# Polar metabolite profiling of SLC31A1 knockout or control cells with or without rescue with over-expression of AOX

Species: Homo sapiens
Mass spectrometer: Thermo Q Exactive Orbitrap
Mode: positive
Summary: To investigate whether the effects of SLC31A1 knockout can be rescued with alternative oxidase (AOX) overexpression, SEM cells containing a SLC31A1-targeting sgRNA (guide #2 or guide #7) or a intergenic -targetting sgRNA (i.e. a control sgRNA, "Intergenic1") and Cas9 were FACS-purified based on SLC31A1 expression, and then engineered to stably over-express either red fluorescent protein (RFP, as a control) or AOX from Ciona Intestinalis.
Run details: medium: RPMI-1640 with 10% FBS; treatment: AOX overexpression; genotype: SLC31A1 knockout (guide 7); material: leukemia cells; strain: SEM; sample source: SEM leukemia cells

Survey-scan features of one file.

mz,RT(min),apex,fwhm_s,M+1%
143.082,4.03,2.1e6,22,7
101.071,4.03,1.1e6,18,-
136.062,4.03,7.0e5,19,7
157.097,4.03,4.8e5,28,9
101.071,4.13,1.0e6,6,-
289.055,4.16,6.1e6,19,13
114.066,4.18,6.2e5,19,-
117.085,4.20,5.5e5,18,5
89.997,4.30,5.4e5,31,-
129.105,4.43,1.0e6,7,-
148.060,4.48,3.4e6,74,7
120.081,4.52,6.7e5,9,-
201.087,4.67,1.1e6,43,9
176.113,4.70,6.8e6,25,-
166.086,4.70,3.0e6,25,10
175.110,4.70,5.0e5,28,-
544.033,4.70,4.9e5,75,-
129.105,4.72,3.8e6,25,-
120.081,4.72,1.1e6,19,-
88.076,4.77,5.5e5,10,-
202.071,4.79,7.8e5,22,9
414.005,4.84,4.6e7,81,17
809.973,4.84,1.3e7,77,34
378.967,4.84,6.3e5,81,17
89.997,4.84,6.2e5,25,-
130.159,4.89,4.5e5,19,10
220.118,4.99,2.0e6,84,-
89.997,4.99,5.3e5,18,-
413.993,4.99,4.6e5,56,-
413.982,4.99,4.4e5,75,-
173.092,5.02,2.4e6,32,8
139.119,5.09,1.8e6,6,-
86.096,5.11,5.5e5,6,-
247.092,5.19,9.5e5,27,11
454.054,5.21,5.2e5,18,18
438.059,5.21,4.3e5,19,19
415.097,5.24,2.4e6,18,18
431.092,5.24,2.4e6,19,17
139.119,5.29,7.5e6,10,-
301.048,5.29,2.9e6,24,12
129.105,5.29,1.2e6,27,-
132.102,5.31,8.5e6,12,-
192.087,5.31,1.5e6,37,8
86.060,5.31,3.9e5,32,-
283.038,5.34,5.1e5,66,-
166.098,5.39,4.3e6,34,9
263.076,5.51,1.8e6,38,11
204.123,5.51,1.3e6,25,10
245.065,5.53,7.4e5,40,11
148.060,5.58,1.4e6,21,-
262.092,5.66,4.6e5,56,-
118.086,5.71,1.4e7,22,5
132.102,5.71,9.9e6,24,8
231.097,5.71,2.9e6,52,10
139.119,5.73,9.7e6,15,-
102.055,5.73,8.3e6,9,-
86.096,5.73,2.5e6,24,-
92.110,5.73,1.6e6,24,-
132.102,5.78,9.1e6,12,-
101.071,5.80,5.7e5,55,-
516.037,5.85,4.7e5,37,24
90.055,5.90,4.3e5,31,-
72.044,5.95,3.8e5,40,-
83.060,6.00,1.3e6,297,-
133.032,6.00,1.0e6,10,6
102.055,6.02,2.7e7,18,5
120.066,6.02,2.1e7,35,4
203.103,6.02,1.3e7,24,9
150.058,6.02,2.8e6,22,7
143.082,6.02,1.4e6,35,6
138.076,6.02,5.3e5,32,-
156.072,6.05,8.6e6,24,-
138.049,6.05,2.8e6,24,-
188.071,6.05,1.4e6,21,-
548.011,6.05,1.0e6,22,23
119.082,6.05,9.6e5,31,-
102.055,6.07,2.1e7,9,6
158.068,6.07,4.0e5,24,-
184.108,6.17,2.7e6,22,8
141.066,6.20,8.2e5,18,6
214.071,6.22,8.8e5,40,-
159.076,6.22,7.5e5,19,6
351.009,6.42,5.8e5,28,12
168.011,6.42,4.3e5,31,-
418.960,6.52,1.2e6,69,-
134.081,6.57,1.5e6,21,5
814.929,6.59,1.3e6,78,35
158.154,6.64,8.3e5,22,10
202.119,6.67,1.3e6,33,9
166.098,6.69,1.7e6,18,8
247.109,6.72,4.8e5,12,11
120.066,6.74,2.5e7,28,5
165.051,6.77,5.2e5,37,13
273.072,6.81,5.6e5,18,-
257.077,6.84,1.3e7,21,11
245.077,6.84,1.5e6,18,11
167.082,6.86,2.2e6,28,-
124.063,6.86,8.5e5,21,8
157.061,6.86,8.0e5,21,8
88.112,6.86,7.3e5,19,-
191.103,6.86,4.7e5,25,-
219.098,6.86,4.4e5,19,-
222.097,6.89,6.4e6,25,8
124.100,6.89,2.6e6,10,-
118.086,6.89,2.5e6,21,-
303.082,6.89,1.9e6,15,11
276.071,6.89,1.2e6,21,13
358.123,6.89,1.1e6,21,14
139.050,6.89,5.3e5,21,-
259.092,6.89,4.8e5,25,13
275.087,6.91,7.3e6,31,12
387.102,6.91,8.7e5,24,18
77.091,6.91,6.8e5,12,-
116.071,6.94,5.6e7,6,9
202.071,6.99,1.0e6,36,11
116.074,7.01,6.8e5,16,-
116.066,7.01,5.8e5,12,-
70.065,7.04,2.2e6,13,6
157.097,7.04,4.0e5,16,-
116.071,7.06,8.5e7,15,0
122.084,7.06,1.3e7,19,-
378.138,7.06,5.8e6,16,17
184.060,7.06,6.7e5,33,-
75.076,7.06,6.3e5,16,-
121.081,7.06,5.2e5,16,-
118.086,7.11,1.9e6,15,-
384.152,7.11,7.3e5,16,16
321.128,7.11,4.2e5,24,14
263.076,7.16,3.3e7,24,11
245.065,7.16,9.6e6,22,11
115.039,7.16,8.0e5,24,-
227.055,7.16,5.6e5,22,-
197.045,7.16,5.1e5,22,-
124.087,7.16,4.5e5,112,-
390.119,7.16,4.3e5,33,18
117.074,7.19,4.9e6,16,-
116.067,7.19,4.8e5,9,-
136.076,7.21,1.3e6,7,10
382.133,7.21,1.1e6,43,-
221.113,7.23,3.1e6,54,9
187.071,7.23,4.5e5,45,-
192.108,7.26,8.1e6,16,-
182.081,7.26,4.1e6,16,9
174.085,7.26,1.8e6,16,-
165.055,7.26,1.1e6,15,10
285.058,7.26,1.0e6,30,-
130.068,7.26,7.3e5,16,-
191.105,7.26,4.6e5,9,-
428.092,7.26,3.9e5,22,24
257.090,7.26,3.8e5,18,-
262.092,7.28,3.2e6,18,12
454.176,7.28,5.2e5,15,14
225.072,7.28,4.4e5,36,-
127.076,7.28,4.2e5,16,-
256.093,7.31,4.0e7,19,11
212.103,7.31,4.2e6,18,9
145.100,7.31,1.8e6,16,-
150.076,7.31,6.9e5,22,-
189.087,7.33,2.2e6,16,8
171.076,7.33,1.0e6,16,8
333.128,7.33,4.0e5,67,-
170.092,7.38,8.4e5,46,7
206.102,7.41,8.4e5,18,-
122.081,7.41,3.9e5,14,-
234.097,7.43,5.9e5,98,-
230.027,7.43,4.2e5,40,-
280.102,7.54,5.9e5,63,11
156.029,7.56,7.8e5,17,7
162.112,7.59,5.4e6,15,8
274.103,7.59,4.2e6,51,10
230.113,7.59,7.1e5,27,10
146.118,7.66,1.4e6,15,7
329.061,7.66,1.4e6,11,13
351.042,7.66,5.6e5,12,16
375.091,7.69,7.3e5,18,18
229.082,7.69,4.4e5,48,-
252.108,7.76,6.8e5,55,-
248.076,7.79,5.9e5,55,-
185.056,7.81,1.6e6,13,7
276.071,7.81,1.5e6,37,-
175.108,7.81,7.8e5,13,8
167.045,7.81,7.4e5,12,18
203.066,7.84,4.7e6,13,7
137.035,7.84,6.1e5,12,-
243.047,7.84,4.1e5,18,-
166.053,7.88,2.6e6,12,5
214.071,7.88,2.0e6,16,8
172.067,7.88,5.3e5,13,-
216.050,7.88,4.8e5,10,-
198.089,7.88,4.4e5,12,-
303.049,7.91,4.4e5,10,-
472.109,7.93,5.4e5,10,14
323.011,7.93,5.4e5,16,-
204.087,7.96,1.2e6,28,-
247.058,7.98,3.5e6,10,7
713.062,7.98,1.2e6,7,-
202.035,7.98,1.2e6,13,-
715.059,7.98,1.0e6,7,-
711.064,7.98,1.0e6,7,-
438.099,7.98,1.0e6,10,13
357.081,7.98,8.7e5,19,20
84.044,7.98,6.9e5,31,-
717.056,7.98,5.4e5,7,-
269.039,7.98,5.2e5,13,-
709.067,7.98,4.7e5,7,-
338.049,7.98,4.1e5,7,-
210.061,7.98,4.0e5,27,-
192.050,8.01,9.0e7,22,7
217.082,8.01,1.0e6,13,9
244.081,8.01,4.8e5,13,-
392.117,8.01,4.0e5,31,-
232.081,8.03,2.0e6,36,10
247.092,8.03,1.7e6,46,-
236.076,8.03,1.4e6,13,9
174.040,8.03,1.3e6,24,7
130.050,8.03,7.8e5,25,-
171.113,8.03,6.6e5,264,-
430.090,8.03,5.3e5,52,-
250.092,8.06,8.1e6,31,10
212.095,8.06,2.9e6,49,7
173.056,8.06,8.2e5,64,-
220.082,8.06,8.0e5,55,-
397.072,8.06,7.7e5,19,16
235.092,8.06,5.6e5,13,-
319.076,8.11,1.9e6,12,13
259.092,8.11,5.2e5,21,11
155.045,8.18,1.9e6,27,-
302.097,8.18,8.8e5,21,11
277.102,8.18,8.6e5,24,10
162.076,8.21,3.8e5,54,-
291.068,8.26,3.9e5,19,-
247.140,8.26,3.8e5,15,-
219.098,8.28,3.4e6,17,9
203.066,8.33,4.2e6,15,9
415.083,8.36,7.0e5,15,14
233.077,8.41,2.3e6,13,8
132.076,8.41,5.7e5,7,-
215.066,8.41,5.7e5,16,-
125.076,8.43,3.9e6,10,-
74.060,8.43,6.0e5,13,-
78.067,8.43,4.1e5,10,-
192.087,8.46,4.6e6,16,8
107.065,8.46,4.9e5,10,-
133.069,8.51,2.8e6,16,3
86.060,8.51,9.7e5,16,-
132.066,8.53,4.6e7,15,0
165.088,8.53,1.3e7,19,-
156.077,8.53,5.5e6,24,6
118.079,8.53,1.2e6,13,-
441.162,8.58,1.7e7,12,21
132.076,8.58,9.1e6,13,5
355.067,8.58,4.0e5,15,-
104.107,8.61,4.2e6,22,5
258.110,8.66,7.1e7,13,9
184.073,8.66,6.1e5,13,-
90.055,8.68,3.0e6,13,4
94.062,8.68,1.4e6,13,-
430.107,8.68,1.3e6,16,20
666.129,8.68,6.6e5,15,26
164.085,8.68,4.7e5,24,-
129.066,8.68,4.5e5,13,-
125.000,8.68,4.0e5,13,-
249.108,8.71,8.0e6,49,-
125.076,8.71,1.5e6,13,-
373.053,8.71,4.7e5,9,-
368.098,8.71,4.1e5,10,-
345.055,8.73,1.5e6,12,-
166.071,8.73,1.3e6,37,7
437.091,8.73,7.9e5,18,19
167.049,8.73,6.0e5,15,-
319.063,8.73,4.2e5,22,-
126.022,8.76,1.3e7,15,3
322.076,8.76,9.9e5,25,14
174.040,8.76,8.9e5,22,-
323.094,8.76,8.7e5,18,-
168.011,8.76,6.8e5,16,-
251.037,8.76,6.1e5,10,-
136.061,8.78,8.6e5,4,-
361.056,8.80,5.5e6,22,14
351.009,8.80,6.0e5,16,19
368.081,8.80,5.6e5,16,-
248.076,8.80,5.4e5,33,-
399.011,8.80,3.8e5,30,-
266.087,8.83,4.9e6,13,10
177.039,8.83,4.0e6,19,7
360.060,8.83,1.3e6,22,-
236.076,8.83,6.8e5,13,-
129.018,8.83,6.4e5,18,-
333.086,8.85,2.1e7,37,11
170.058,8.85,1.5e7,13,4
293.098,8.85,8.4e6,37,11
336.089,8.85,2.6e6,39,-
378.082,8.85,2.1e6,24,17
110.027,8.85,1.2e6,13,-
292.114,8.85,1.0e6,36,14
194.066,8.85,9.6e5,19,-
278.087,8.85,8.2e5,39,11
382.042,8.85,7.2e5,21,-
141.018,8.85,6.6e5,19,-
348.069,8.88,4.6e7,12,10
265.103,8.88,2.9e6,37,11
136.062,8.88,2.8e6,12,6
232.082,8.88,2.2e6,13,9
291.082,8.88,1.1e6,16,10
426.047,8.88,4.5e5,13,-
97.028,8.88,4.2e5,12,-
204.044,8.88,4.0e5,37,-
233.077,8.90,3.6e6,13,8
383.038,8.90,2.8e6,22,13
209.077,8.90,1.7e6,13,7
276.071,8.90,9.9e5,37,-
433.094,8.90,8.7e5,27,-
288.069,8.90,5.2e5,12,-
199.021,8.90,5.0e5,18,-
146.093,8.90,3.9e5,13,-
377.086,8.93,4.6e5,24,-
84.044,8.95,3.9e6,13,-
101.071,8.95,1.1e6,15,-
130.050,8.98,1.0e8,13,0
147.076,8.98,6.7e7,13,0
133.061,8.98,7.1e6,4,-
171.076,8.98,6.2e6,13,8
131.053,8.98,5.8e6,12,2
148.080,8.98,4.0e6,13,11
250.111,8.98,7.9e5,46,-
148.074,8.98,5.7e5,12,-
342.102,9.00,9.2e5,15,-
664.114,9.03,3.9e6,12,26
123.055,9.03,4.1e5,116,-
393.102,9.05,4.1e6,18,15
268.103,9.05,7.8e5,40,12
133.061,9.08,3.1e7,10,5
347.071,9.08,1.1e7,22,-
263.087,9.08,4.4e6,12,9
87.055,9.08,1.9e6,10,-
116.034,9.08,1.0e6,12,-
415.084,9.08,6.4e5,24,19
245.077,9.08,6.0e5,16,-
493.110,9.08,5.8e5,12,21
257.077,9.10,5.4e6,19,10
191.066,9.10,2.3e6,16,7
239.066,9.10,1.4e6,18,14
433.108,9.10,5.2e5,36,22
301.052,9.10,4.6e5,13,-
329.061,9.13,1.9e6,21,12
303.082,9.13,1.1e6,12,17
190.071,9.13,3.9e5,15,-
188.055,9.15,4.8e5,16,-
210.061,9.17,7.4e5,37,-
339.102,9.17,4.3e5,22,-
294.082,9.20,4.7e6,10,11
248.124,9.20,9.3e5,21,11
290.098,9.20,5.3e5,12,-
104.071,9.22,2.8e6,7,5
364.123,9.22,3.9e5,34,21
302.097,9.25,2.6e6,18,13
162.076,9.25,6.4e5,31,-
86.060,9.25,4.8e5,15,-
106.050,9.27,1.0e6,15,-
84.044,9.30,5.1e6,6,-
508.109,9.30,5.1e5,10,-
148.053,9.30,4.8e5,13,-
154.074,9.32,3.6e6,7,-
252.108,9.32,5.4e5,12,-
540.156,9.32,4.5e5,12,20
144.077,9.32,3.8e5,34,-
110.057,9.35,5.2e5,13,-
355.067,9.35,4.2e5,16,-
130.045,9.35,3.9e5,12,-
148.060,9.37,1.1e8,13,6
84.044,9.37,7.0e6,9,4
102.055,9.37,5.6e6,13,4
171.076,9.37,4.7e6,13,-
136.064,9.37,9.9e5,12,-
149.058,9.37,4.9e5,13,-
558.164,9.37,4.7e5,13,25
76.039,9.37,4.3e5,15,-
584.144,9.40,2.1e6,10,25
131.034,9.40,5.8e5,13,-
130.044,9.40,5.0e5,6,-
149.064,9.42,6.7e6,13,2
216.063,9.42,1.2e6,12,-
459.073,9.42,7.1e5,22,24
419.081,9.47,2.1e6,15,16
454.118,9.47,8.0e5,19,21
139.123,9.47,4.2e5,400,-
185.071,9.50,1.1e6,6,-
156.042,9.50,5.3e5,13,-
367.138,9.52,1.5e7,10,11
262.050,9.52,5.9e6,21,4
437.091,9.52,7.9e5,31,-
98.984,9.52,7.4e5,9,-
339.107,9.52,6.4e5,9,13
88.076,9.52,4.1e5,686,-
184.073,9.55,3.7e8,15,6
125.000,9.55,2.7e6,12,-
206.055,9.55,2.1e6,13,7
86.096,9.55,4.0e5,12,-
185.071,9.57,1.1e6,9,-
398.080,9.57,7.6e5,10,-
